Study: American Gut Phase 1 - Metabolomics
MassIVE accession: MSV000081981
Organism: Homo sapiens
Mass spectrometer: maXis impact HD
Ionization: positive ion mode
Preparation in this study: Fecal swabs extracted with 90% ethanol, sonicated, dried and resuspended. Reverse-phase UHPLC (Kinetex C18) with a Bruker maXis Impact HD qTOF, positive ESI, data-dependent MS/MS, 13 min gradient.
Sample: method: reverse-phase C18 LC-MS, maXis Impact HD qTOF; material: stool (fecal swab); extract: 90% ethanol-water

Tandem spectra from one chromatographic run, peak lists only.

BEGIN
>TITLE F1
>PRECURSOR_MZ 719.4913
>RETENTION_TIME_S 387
149.0621[9%]
170.0753[12%]
288.8566[9%]
501.2239[8%]
525.2929[8%]
659.4929[8%]
680.0182[10%]
686.7894[8%]
695.0797[12%]
719.4912[100%]
END

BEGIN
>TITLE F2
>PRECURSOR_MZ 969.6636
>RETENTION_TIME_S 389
233.0744[7%]
310.2072[10%]
365.1922[8%]
382.1201[7%]
450.0274[7%]
591.2730[7%]
730.3890[8%]
756.9653[9%]
878.0115[7%]
969.6631[100%]
END

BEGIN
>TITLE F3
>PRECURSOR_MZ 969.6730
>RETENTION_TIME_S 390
232.9038[7%]
240.0014[11%]
303.0268[7%]
329.2050[6%]
650.7772[6%]
670.1611[6%]
884.9771[6%]
962.1284[9%]
965.7199[9%]
969.6636[100%]
END

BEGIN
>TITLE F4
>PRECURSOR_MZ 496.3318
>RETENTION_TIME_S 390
80.9458[5%]
117.0933[13%]
193.0059[5%]
225.0504[7%]
259.2558[7%]
296.2514[5%]
360.2451[6%]
373.6808[6%]
400.9297[5%]
496.3286[100%]
END

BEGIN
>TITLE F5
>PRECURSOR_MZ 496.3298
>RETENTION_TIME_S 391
159.1369[10%]
203.1283[6%]
231.0904[6%]
261.1670[6%]
271.2655[7%]
409.1049[6%]
457.3320[6%]
480.6821[7%]
494.5097[5%]
496.3294[100%]
END

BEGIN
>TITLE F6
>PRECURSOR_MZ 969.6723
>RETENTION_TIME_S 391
145.0460[3%]
199.9124[3%]
412.0593[3%]
571.2250[3%]
935.0392[3%]
955.0791[3%]
965.7301[7%]
966.6924[3%]
967.0447[3%]
969.6703[100%]
END

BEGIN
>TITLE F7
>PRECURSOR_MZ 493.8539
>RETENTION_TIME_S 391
81.0311[67%]
99.0731[52%]
157.1277[64%]
159.1365[52%]
186.1208[71%]
215.1452[76%]
358.9953[71%]
389.2520[100%]
437.2136[57%]
485.3300[50%]
END

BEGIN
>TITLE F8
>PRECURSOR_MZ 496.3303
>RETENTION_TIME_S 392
133.0832[6%]
186.1277[14%]
215.1414[6%]
247.1319[5%]
315.9418[4%]
377.2410[4%]
439.1103[4%]
452.2026[6%]
494.2525[4%]
496.3326[100%]
END

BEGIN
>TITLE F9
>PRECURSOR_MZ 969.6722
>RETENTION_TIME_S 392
117.0850[4%]
300.9530[2%]
343.2154[3%]
369.2286[3%]
535.9693[3%]
567.0202[3%]
777.0707[3%]
797.6052[3%]
965.7237[9%]
969.6691[100%]
END

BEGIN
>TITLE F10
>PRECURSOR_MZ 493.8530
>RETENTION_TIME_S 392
137.1028[92%]
160.1200[79%]
175.1336[74%]
186.1236[87%]
351.2103[82%]
452.9966[87%]
469.1690[76%]
486.8258[100%]
487.3235[68%]
492.3202[68%]
END

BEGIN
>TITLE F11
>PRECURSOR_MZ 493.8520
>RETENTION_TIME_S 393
119.1076[25%]
157.1256[32%]
186.1253[100%]
233.1721[55%]
292.2272[28%]
309.1661[28%]
322.2441[33%]
395.2255[37%]
453.9376[26%]
465.0560[35%]
END

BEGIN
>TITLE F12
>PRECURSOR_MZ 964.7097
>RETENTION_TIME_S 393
117.0902[98%]
238.8544[56%]
356.2021[100%]
389.2456[56%]
425.7903[63%]
438.7525[65%]
465.2644[70%]
832.9852[59%]
836.6138[56%]
876.3802[61%]
END

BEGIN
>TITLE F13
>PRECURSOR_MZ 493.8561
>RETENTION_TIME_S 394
175.1352[88%]
302.7127[91%]
375.2260[73%]
390.2609[73%]
398.0210[91%]
429.8994[82%]
435.2719[91%]
435.3616[94%]
475.3031[100%]
491.2986[82%]
END

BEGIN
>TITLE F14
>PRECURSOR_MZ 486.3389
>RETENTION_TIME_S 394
89.0589[89%]
117.0851[85%]
157.1046[100%]
192.9857[65%]
222.8894[59%]
225.0825[54%]
233.1737[81%]
255.1472[54%]
273.1822[63%]
369.0577[67%]
END

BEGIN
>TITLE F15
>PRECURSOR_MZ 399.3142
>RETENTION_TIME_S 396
187.9815[7%]
267.9414[8%]
311.1177[8%]
335.9954[9%]
354.3047[9%]
367.9924[7%]
379.3342[12%]
380.3174[7%]
397.3354[19%]
399.3130[100%]
END

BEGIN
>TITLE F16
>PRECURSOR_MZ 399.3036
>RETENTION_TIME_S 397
97.0956[7%]
138.0340[6%]
239.2473[6%]
265.8594[6%]
267.9408[6%]
356.9994[8%]
376.9987[8%]
381.2333[6%]
397.1946[9%]
399.3062[100%]
END

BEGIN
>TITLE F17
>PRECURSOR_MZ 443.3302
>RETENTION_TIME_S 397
89.0255[12%]
183.1002[9%]
217.0984[6%]
227.0030[10%]
229.0802[8%]
375.9447[6%]
376.8161[7%]
386.2089[8%]
401.2459[7%]
443.3340[100%]
END

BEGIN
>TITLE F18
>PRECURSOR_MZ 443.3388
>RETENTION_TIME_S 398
109.0650[70%]
129.0213[100%]
156.9840[68%]
164.0715[78%]
165.0118[76%]
280.9083[68%]
299.2391[76%]
357.2280[70%]
441.2427[86%]
441.2864[57%]
END

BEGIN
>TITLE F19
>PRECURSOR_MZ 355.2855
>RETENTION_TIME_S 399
108.0618[7%]
150.1425[11%]
241.1375[13%]
295.1874[6%]
311.2758[8%]
313.2930[9%]
331.3057[19%]
349.3209[6%]
353.2701[9%]
355.2804[100%]
END

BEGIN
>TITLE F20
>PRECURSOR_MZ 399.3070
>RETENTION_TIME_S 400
125.0208[7%]
133.9705[17%]
184.1116[7%]
253.1146[8%]
296.2956[7%]
341.2195[9%]
348.9933[8%]
366.9928[7%]
381.3425[9%]
399.3128[100%]
END

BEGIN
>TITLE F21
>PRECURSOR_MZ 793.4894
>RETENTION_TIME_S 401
87.0467[14%]
294.9962[8%]
625.5631[6%]
626.9933[7%]
633.3484[9%]
705.4565[8%]
748.4885[12%]
789.5150[7%]
791.5676[7%]
793.4980[100%]
END

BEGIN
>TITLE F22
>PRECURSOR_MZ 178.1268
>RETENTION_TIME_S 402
91.0533[12%]
118.0554[13%]
119.0483[28%]
120.0944[5%]
178.1233[100%]
END

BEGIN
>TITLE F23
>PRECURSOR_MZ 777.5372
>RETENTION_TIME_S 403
87.0439[5%]
155.0753[7%]
523.8567[8%]
610.2886[6%]
655.4595[6%]
732.3016[7%]
770.9921[7%]
774.5768[6%]
774.6335[5%]
777.5365[100%]
END

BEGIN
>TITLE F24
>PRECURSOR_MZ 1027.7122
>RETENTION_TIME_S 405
117.0931[9%]
256.8197[5%]
411.2071[5%]
526.0515[6%]
643.3312[5%]
889.7612[5%]
906.6926[6%]
996.6235[5%]
1023.7831[10%]
1027.7129[100%]
END

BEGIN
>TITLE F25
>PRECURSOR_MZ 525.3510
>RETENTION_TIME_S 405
83.0869[7%]
117.0884[13%]
175.1408[5%]
243.2892[5%]
462.0011[5%]
509.3974[7%]
509.4264[7%]
510.4339[6%]
514.3719[8%]
525.3499[100%]
END

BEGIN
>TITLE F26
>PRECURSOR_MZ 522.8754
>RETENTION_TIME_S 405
108.0860[46%]
117.0895[100%]
137.1086[50%]
175.0987[35%]
175.1199[37%]
242.2810[30%]
272.9258[28%]
281.1707[45%]
461.0136[34%]
514.3644[39%]
END

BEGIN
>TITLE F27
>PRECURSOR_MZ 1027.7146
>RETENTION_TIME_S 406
164.9338[5%]
215.1801[4%]
406.8810[6%]
638.9336[7%]
671.4419[6%]
713.4643[4%]
932.8817[5%]
965.0714[4%]
980.3978[4%]
1027.7089[100%]
END

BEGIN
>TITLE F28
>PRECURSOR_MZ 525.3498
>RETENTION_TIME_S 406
117.0908[8%]
177.1099[3%]
327.2012[6%]
478.8695[3%]
505.4196[3%]
508.5010[3%]
509.4024[5%]
522.3567[3%]
522.5980[3%]
525.3524[100%]
END

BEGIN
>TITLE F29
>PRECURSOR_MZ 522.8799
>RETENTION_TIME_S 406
81.0325[82%]
118.0614[100%]
231.9048[62%]
233.1784[62%]
244.1740[82%]
306.0606[80%]
465.0493[71%]
509.4157[100%]
511.8771[67%]
521.2840[89%]
END

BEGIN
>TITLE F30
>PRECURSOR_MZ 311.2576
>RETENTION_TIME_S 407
121.1006[9%]
139.0892[11%]
155.1749[6%]
255.1245[8%]
266.1045[8%]
267.2220[8%]
293.2815[7%]
294.1453[8%]
309.2377[14%]
311.2540[100%]
END

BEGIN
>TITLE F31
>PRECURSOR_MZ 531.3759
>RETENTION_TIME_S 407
120.9626[88%]
164.0059[94%]
231.2112[85%]
242.2787[85%]
244.0928[100%]
250.8814[94%]
260.1257[74%]
270.0714[76%]
334.2387[82%]
378.9731[97%]
END

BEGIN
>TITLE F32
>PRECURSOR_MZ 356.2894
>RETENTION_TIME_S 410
77.0050[35%]
180.1366[29%]
271.2418[22%]
299.9237[34%]
313.2931[28%]
320.3848[21%]
331.2997[96%]
333.3169[20%]
354.3212[69%]
356.2860[100%]
END

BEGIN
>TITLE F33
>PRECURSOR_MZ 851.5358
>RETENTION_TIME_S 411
161.0528[6%]
198.9694[6%]
210.0811[7%]
239.0921[7%]
253.1897[6%]
297.0387[8%]
747.4896[10%]
805.5352[14%]
807.5276[9%]
851.5383[100%]
END

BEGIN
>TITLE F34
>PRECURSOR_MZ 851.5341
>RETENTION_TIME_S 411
417.2787[7%]
483.0920[5%]
532.3549[4%]
581.4572[5%]
801.7110[6%]
805.5206[9%]
847.5897[9%]
848.5908[8%]
849.5716[7%]
851.5333[100%]
END

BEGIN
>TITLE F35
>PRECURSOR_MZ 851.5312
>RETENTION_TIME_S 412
135.1152[4%]
447.2301[4%]
591.2172[4%]
729.3954[5%]
747.4780[6%]
805.5261[4%]
847.5672[7%]
848.5739[5%]
848.6252[5%]
851.5285[100%]
END

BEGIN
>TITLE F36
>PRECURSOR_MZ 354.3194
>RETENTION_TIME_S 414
75.0266[44%]
77.0044[29%]
107.0519[20%]
133.0468[20%]
186.0646[20%]
313.2874[35%]
321.3055[19%]
331.3035[100%]
332.3169[22%]
354.3214[41%]
END

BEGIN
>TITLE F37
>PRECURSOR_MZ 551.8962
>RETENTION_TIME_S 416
101.0919[59%]
117.0898[84%]
175.1310[100%]
186.1220[43%]
227.2040[52%]
302.2115[59%]
313.3233[57%]
528.6346[55%]
543.3953[46%]
544.3817[45%]
END

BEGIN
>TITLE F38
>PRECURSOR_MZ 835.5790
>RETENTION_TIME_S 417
91.0563[7%]
132.9895[7%]
158.1224[7%]
203.1245[7%]
445.2853[11%]
532.8870[7%]
577.3472[10%]
637.3845[6%]
795.5483[7%]
835.5800[100%]
END

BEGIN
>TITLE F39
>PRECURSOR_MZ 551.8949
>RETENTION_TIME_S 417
87.0445[85%]
117.0950[80%]
181.1192[53%]
215.1422[100%]
233.0712[55%]
437.2245[45%]
448.0662[49%]
543.3974[91%]
543.8742[51%]
543.9274[55%]
END

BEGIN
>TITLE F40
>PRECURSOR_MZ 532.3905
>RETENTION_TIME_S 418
101.0950[7%]
115.0759[8%]
117.0906[100%]
175.1333[90%]
233.1726[9%]
291.2159[12%]
310.2301[8%]
349.2478[10%]
363.1613[10%]
530.3526[7%]
END

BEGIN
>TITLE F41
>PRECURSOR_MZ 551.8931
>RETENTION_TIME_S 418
81.0228[20%]
87.0413[19%]
175.1380[22%]
186.1232[100%]
215.1407[24%]
302.2018[24%]
331.2324[20%]
360.2179[19%]
549.4268[22%]
551.8865[49%]
END

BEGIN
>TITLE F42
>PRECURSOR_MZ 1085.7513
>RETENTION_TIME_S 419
117.0915[6%]
179.1083[6%]
313.2553[7%]
357.2870[6%]
466.3368[7%]
681.5458[6%]
837.0125[6%]
872.5308[6%]
1082.7924[9%]
1085.7520[100%]
END

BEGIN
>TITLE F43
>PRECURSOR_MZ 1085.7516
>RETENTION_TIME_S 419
172.9988[11%]
175.1325[7%]
282.9355[6%]
297.0346[6%]
306.8323[5%]
467.8274[5%]
535.7750[8%]
623.0359[6%]
1081.8079[10%]
1085.7532[100%]
END

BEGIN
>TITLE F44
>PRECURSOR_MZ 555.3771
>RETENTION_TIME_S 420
87.0432[18%]
118.0872[16%]
186.1257[13%]
291.2201[11%]
362.1143[19%]
429.2828[11%]
447.2896[17%]
509.9851[11%]
550.2984[20%]
555.3760[100%]
END

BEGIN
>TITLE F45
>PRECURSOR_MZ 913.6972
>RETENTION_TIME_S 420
191.0353[7%]
222.0916[6%]
283.2601[21%]
284.2667[5%]
409.1246[5%]
909.7595[7%]
910.7476[8%]
911.5836[8%]
911.7686[8%]
913.6964[100%]
END

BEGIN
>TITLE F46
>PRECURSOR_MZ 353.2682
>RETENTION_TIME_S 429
77.0030[16%]
113.0766[9%]
131.0845[13%]
157.1098[11%]
231.9578[9%]
310.3111[16%]
313.2922[20%]
331.3000[32%]
349.3096[10%]
353.2653[100%]
END

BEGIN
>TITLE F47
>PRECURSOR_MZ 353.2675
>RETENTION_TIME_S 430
80.9455[9%]
119.0877[12%]
148.0804[9%]
195.1265[12%]
310.3022[10%]
331.3052[50%]
332.2994[14%]
338.3376[13%]
351.2402[9%]
353.2642[100%]
END

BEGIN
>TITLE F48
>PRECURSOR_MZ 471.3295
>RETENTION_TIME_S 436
184.8906[6%]
193.0439[6%]
209.0797[8%]
233.2284[7%]
251.0416[9%]
266.2858[6%]
266.8427[7%]
468.2002[7%]
469.3124[16%]
471.3328[100%]
END

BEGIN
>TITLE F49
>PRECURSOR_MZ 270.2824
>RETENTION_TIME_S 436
102.0900[5%]
183.1058[5%]
217.1977[5%]
270.2785[100%]
END

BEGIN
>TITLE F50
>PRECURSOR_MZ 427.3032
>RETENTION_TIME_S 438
80.9478[3%]
114.0889[4%]
117.0726[6%]
122.0343[4%]
127.0679[4%]
255.1552[4%]
258.8870[4%]
326.2744[4%]
425.2830[4%]
427.3033[100%]
END

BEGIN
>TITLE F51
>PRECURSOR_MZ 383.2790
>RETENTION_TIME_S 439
83.0878[8%]
97.0653[9%]
244.0771[10%]
284.8435[8%]
337.1214[7%]
338.3439[8%]
367.2839[7%]
369.1630[7%]
381.3057[18%]
383.2740[100%]
END

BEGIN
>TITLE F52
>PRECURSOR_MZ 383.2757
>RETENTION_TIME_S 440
87.0456[10%]
107.0770[4%]
145.0856[6%]
145.1302[3%]
229.0804[4%]
291.2791[5%]
340.9657[4%]
381.2283[6%]
381.3319[5%]
383.2770[100%]
END

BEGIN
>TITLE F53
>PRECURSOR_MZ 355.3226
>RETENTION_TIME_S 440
75.0264[10%]
133.1062[12%]
140.0908[10%]
147.0820[15%]
170.1923[9%]
304.2770[9%]
314.2949[9%]
331.3017[100%]
332.3082[10%]
349.3182[10%]
END

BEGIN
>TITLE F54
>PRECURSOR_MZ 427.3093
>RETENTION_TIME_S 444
109.1009[7%]
165.0900[4%]
167.0556[4%]
326.3257[4%]
341.0590[5%]
393.1529[7%]
425.2248[3%]
427.3033[100%]
END

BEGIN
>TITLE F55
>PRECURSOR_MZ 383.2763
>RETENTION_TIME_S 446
220.9271[4%]
227.1050[4%]
237.9457[4%]
323.1857[4%]
359.3386[5%]
380.2565[7%]
381.2591[4%]
381.3154[4%]
381.4161[3%]
383.2784[100%]
END

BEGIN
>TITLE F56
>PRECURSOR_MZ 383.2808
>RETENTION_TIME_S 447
117.0974[4%]
150.0564[5%]
171.1410[6%]
205.1930[4%]
341.9838[4%]
368.3530[7%]
381.1909[7%]
381.2417[4%]
381.3288[9%]
383.2774[100%]
END

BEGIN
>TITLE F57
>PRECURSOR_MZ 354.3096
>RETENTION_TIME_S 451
77.0052[16%]
80.9492[7%]
95.0870[7%]
108.0565[7%]
135.1159[8%]
145.1030[10%]
313.2963[16%]
331.3027[100%]
332.3062[14%]
333.3052[17%]
END

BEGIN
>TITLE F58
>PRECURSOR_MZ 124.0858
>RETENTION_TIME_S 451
84.0517[11%]
124.0856[100%]
END

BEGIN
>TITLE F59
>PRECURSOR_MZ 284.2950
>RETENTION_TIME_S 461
149.1359[7%]
157.1226[10%]
170.1595[9%]
177.9247[7%]
189.1120[10%]
242.2752[5%]
247.2408[5%]
267.2916[4%]
284.2970[100%]
END

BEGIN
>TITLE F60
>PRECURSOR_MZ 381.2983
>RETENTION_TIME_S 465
151.1520[13%]
239.0947[13%]
291.0943[14%]
335.3124[11%]
338.3382[30%]
354.1559[11%]
359.8140[13%]
360.8174[10%]
361.2276[11%]
381.3005[100%]
END
